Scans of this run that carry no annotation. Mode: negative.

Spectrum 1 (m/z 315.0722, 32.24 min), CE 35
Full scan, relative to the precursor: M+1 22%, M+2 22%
- 109.0615 | 8
- 152.9618 | 100

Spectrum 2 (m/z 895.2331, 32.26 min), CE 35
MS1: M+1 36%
- 447.2403 | 100
- 501.1982 | 56
- 502.0367 | 8
- 508.4987 | 12
- 534.5316 | 17
- 632.1572 | 15
- 715.1886 | 11
- 723.3996 | 19
- 763.1196 | 44
- 809.6817 | 26
- 833.8310 | 15
- 860.5445 | 15
- 863.9797 | 30
- 876.7667 | 60

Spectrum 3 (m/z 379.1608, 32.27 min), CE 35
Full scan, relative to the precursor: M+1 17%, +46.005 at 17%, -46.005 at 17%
- 199.1676 | 64
- 217.1623 | 34
- 221.2105 | 8
- 255.1082 | 13
- 261.0905 | 7
- 267.2064 | 6
- 278.0224 | 7
- 299.2497 | 16
- 317.2108 | 12
- 333.1642 | 100
- 335.1498 | 9
- 351.0874 | 7
- 361.2701 | 76
- 364.2665 | 5

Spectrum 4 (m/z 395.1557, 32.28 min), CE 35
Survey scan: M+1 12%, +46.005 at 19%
- 160.9144 | 24
- 233.2044 | 12
- 263.0549 | 100
- 335.1071 | 5
- 349.2227 | 90
- 377.2211 | 5

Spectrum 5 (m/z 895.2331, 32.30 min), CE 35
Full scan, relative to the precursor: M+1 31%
- 423.8699 | 7
- 447.2621 | 100
- 492.3460 | 13
- 495.0887 | 9
- 600.2124 | 8
- 622.0135 | 8
- 665.4983 | 18
- 768.1629 | 9
- 773.4309 | 7
- 774.2657 | 11
- 830.9207 | 14
- 851.3256 | 9
- 877.0988 | 43
- 878.3063 | 22

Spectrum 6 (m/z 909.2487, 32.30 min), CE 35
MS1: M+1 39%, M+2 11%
- 405.0972 | 14
- 423.2666 | 100
- 553.1489 | 40
- 557.2388 | 48
- 565.1754 | 43
- 604.4014 | 21
- 692.3458 | 22
- 736.2039 | 41
- 770.9783 | 19
- 789.4195 | 26
- 803.1358 | 17
- 847.5156 | 21
- 865.5066 | 26

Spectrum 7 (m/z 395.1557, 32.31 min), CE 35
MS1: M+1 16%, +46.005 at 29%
- 158.9396 | 6
- 160.8486 | 29
- 205.1897 | 4
- 233.2447 | 17
- 263.1165 | 100
- 325.1600 | 6
- 335.2820 | 4
- 349.0825 | 87
- 349.7020 | 6
- 361.7171 | 5
- 377.4123 | 6

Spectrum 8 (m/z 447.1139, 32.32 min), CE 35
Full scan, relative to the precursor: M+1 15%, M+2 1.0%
- 151.9348 | 70
- 152.9496 | 52
- 163.0077 | 65
- 179.0536 | 47
- 207.0708 | 38
- 271.0486 | 47
- 272.1228 | 49
- 273.1505 | 49
- 315.1204 | 41
- 316.0978 | 75
- 317.1045 | 100
- 403.0384 | 49
- 405.3021 | 46
- 431.2744 | 38

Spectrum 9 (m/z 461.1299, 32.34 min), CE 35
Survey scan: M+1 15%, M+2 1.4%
- 193.0080 | 18
- 337.1038 | 66
- 355.0788 | 100

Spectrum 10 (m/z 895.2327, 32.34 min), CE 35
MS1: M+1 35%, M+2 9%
- 447.2717 | 100
- 501.2545 | 5
- 571.2214 | 5
- 583.4039 | 4
- 680.5714 | 11
- 712.1335 | 11
- 715.8880 | 6
- 720.8600 | 14
- 733.3873 | 10
- 797.3531 | 4
- 808.1921 | 19
- 851.3643 | 17
- 876.6259 | 10
- 877.3552 | 6

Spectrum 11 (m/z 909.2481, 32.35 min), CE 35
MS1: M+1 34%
- 447.3026 | 72
- 460.7673 | 44
- 469.0479 | 44
- 545.2192 | 48
- 593.3002 | 48
- 636.3622 | 36
- 670.0310 | 100
- 674.8264 | 44
- 761.7885 | 68
- 850.8803 | 30
- 866.5519 | 36
- 891.0225 | 44

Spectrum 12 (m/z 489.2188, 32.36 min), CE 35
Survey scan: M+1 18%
- 443.2736 | 100
- 471.2229 | 8

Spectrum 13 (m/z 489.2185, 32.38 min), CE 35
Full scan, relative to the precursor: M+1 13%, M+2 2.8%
- 443.1715 | 100
- 471.0678 | 11

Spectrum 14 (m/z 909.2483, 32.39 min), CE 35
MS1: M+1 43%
- 423.3605 | 50
- 447.0627 | 57
- 688.4490 | 48
- 719.1224 | 61
- 747.6509 | 35
- 777.4804 | 35
- 819.2238 | 100
- 821.5695 | 57
- 831.3871 | 61
- 846.4770 | 41
- 865.3052 | 54
- 877.3088 | 91
- 887.2875 | 35
- 892.4379 | 67

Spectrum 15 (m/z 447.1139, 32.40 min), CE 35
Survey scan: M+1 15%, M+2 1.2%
- 151.9856 | 53
- 152.9708 | 47
- 163.0416 | 58
- 164.1042 | 26
- 165.0813 | 33
- 179.0927 | 27
- 206.9644 | 27
- 271.1748 | 32
- 273.1252 | 40
- 315.1207 | 55
- 316.0662 | 68
- 317.1857 | 100
- 405.1184 | 30
- 431.2342 | 31

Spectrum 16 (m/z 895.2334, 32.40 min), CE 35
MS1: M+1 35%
- 432.3446 | 36
- 436.4225 | 15
- 447.1602 | 100
- 448.3504 | 15
- 498.0403 | 11
- 500.4037 | 10
- 509.8809 | 24
- 567.3804 | 20
- 665.7768 | 15
- 685.1137 | 19
- 781.4556 | 30
- 852.6702 | 17
- 875.3940 | 18
- 878.1152 | 15

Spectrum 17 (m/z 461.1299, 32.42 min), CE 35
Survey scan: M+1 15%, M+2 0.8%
- 193.0495 | 15
- 329.1524 | 5
- 337.1022 | 70
- 355.1032 | 100

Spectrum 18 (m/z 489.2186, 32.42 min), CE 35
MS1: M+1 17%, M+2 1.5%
- 443.2991 | 100
- 471.2639 | 7

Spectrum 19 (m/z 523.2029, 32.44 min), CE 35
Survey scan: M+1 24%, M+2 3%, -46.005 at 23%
- 361.1782 | 36
- 463.2690 | 11
- 477.2714 | 100
- 479.3000 | 4
- 505.3324 | 27

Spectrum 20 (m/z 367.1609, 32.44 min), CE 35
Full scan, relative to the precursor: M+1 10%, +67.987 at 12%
- 125.0112 | 13
- 127.0131 | 11
- 141.0124 | 9
- 145.0972 | 16
- 147.0115 | 10
- 155.0349 | 13
- 158.9161 | 7
- 171.0580 | 41
- 173.0625 | 32
- 179.0924 | 21
- 182.8829 | 21
- 321.0910 | 9
- 349.2202 | 59
- 351.2625 | 100

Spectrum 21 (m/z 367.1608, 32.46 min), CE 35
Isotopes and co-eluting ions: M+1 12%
- 124.9795 | 13
- 126.9885 | 8
- 143.0189 | 6
- 145.0375 | 24
- 154.9345 | 14
- 161.0605 | 7
- 171.0163 | 34
- 173.0608 | 38
- 179.0410 | 25
- 183.0750 | 23
- 248.8983 | 5
- 321.1464 | 10
- 349.2284 | 80
- 351.2823 | 100

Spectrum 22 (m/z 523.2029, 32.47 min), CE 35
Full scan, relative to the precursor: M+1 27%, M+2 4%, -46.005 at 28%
- 331.2860 | 4
- 361.2736 | 24
- 463.1493 | 9
- 477.2089 | 100
- 505.2465 | 18

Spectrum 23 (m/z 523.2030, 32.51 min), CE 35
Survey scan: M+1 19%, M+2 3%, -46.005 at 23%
- 361.2106 | 26
- 463.2191 | 9
- 477.2210 | 100
- 505.1633 | 19

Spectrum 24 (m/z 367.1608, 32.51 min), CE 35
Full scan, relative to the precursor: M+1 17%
- 124.9768 | 15
- 126.9719 | 9
- 141.1189 | 5
- 145.0226 | 17
- 146.9158 | 9
- 155.0301 | 9
- 158.9979 | 4
- 170.9701 | 38
- 173.0358 | 31
- 178.9602 | 8
- 183.0159 | 28
- 201.1326 | 5
- 349.2323 | 80
- 351.1405 | 100

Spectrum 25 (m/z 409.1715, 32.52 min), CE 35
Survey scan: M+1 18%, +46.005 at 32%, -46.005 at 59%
- 160.8900 | 6
- 172.9719 | 5
- 232.9251 | 8
- 237.0154 | 7
- 240.9499 | 10
- 247.0775 | 5
- 273.3048 | 6
- 277.1939 | 100
- 293.0800 | 7
- 348.2299 | 28
- 349.2470 | 20
- 351.1891 | 13
- 365.1469 | 6
- 391.3389 | 9

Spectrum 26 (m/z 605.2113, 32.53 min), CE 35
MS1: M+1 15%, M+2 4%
- 411.2994 | 9
- 551.3196 | 17
- 569.2560 | 50
- 587.2661 | 100

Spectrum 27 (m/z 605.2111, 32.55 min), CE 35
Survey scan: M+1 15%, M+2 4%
- 411.2675 | 7
- 551.1799 | 19
- 569.2054 | 46
- 587.2994 | 100

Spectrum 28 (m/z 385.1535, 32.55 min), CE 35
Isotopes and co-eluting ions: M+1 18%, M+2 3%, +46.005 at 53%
- 167.1640 | 37
- 202.9552 | 27
- 223.2476 | 47
- 249.0992 | 42
- 251.2151 | 31
- 253.2788 | 19
- 263.1583 | 76
- 265.0803 | 27
- 274.8702 | 51
- 279.9948 | 95
- 339.3097 | 42
- 341.3452 | 95
- 343.3115 | 56
- 367.1774 | 100

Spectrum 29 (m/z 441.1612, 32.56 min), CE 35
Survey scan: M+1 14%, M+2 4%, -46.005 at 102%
- 195.0495 | 13
- 236.9160 | 34
- 278.3399 | 36
- 296.8589 | 15
- 322.9259 | 32
- 357.3450 | 11
- 371.0529 | 16
- 379.1843 | 23
- 383.0918 | 44
- 395.3111 | 26
- 397.0128 | 40
- 423.0697 | 100
- 424.0839 | 19

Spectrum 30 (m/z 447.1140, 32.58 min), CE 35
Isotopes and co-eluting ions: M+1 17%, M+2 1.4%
- 151.0763 | 20
- 151.9245 | 49
- 161.0564 | 18
- 163.0453 | 44
- 176.9912 | 26
- 179.0465 | 20
- 193.0402 | 9
- 207.1684 | 33
- 219.0006 | 10
- 271.0771 | 56
- 297.0910 | 21
- 315.1873 | 100
- 403.1016 | 18
- 429.1187 | 19

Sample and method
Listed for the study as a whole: Petroselinum crispum, blank sample
Mass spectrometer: LTQ-FT (Thermo Fisher Scientific)
Sample: cultivar: Paramount; organism: Petroselinum crispum; treatment: greenhouse grown; tissue: shoot
Dataset: LC-MS analysis of parsley
Accession: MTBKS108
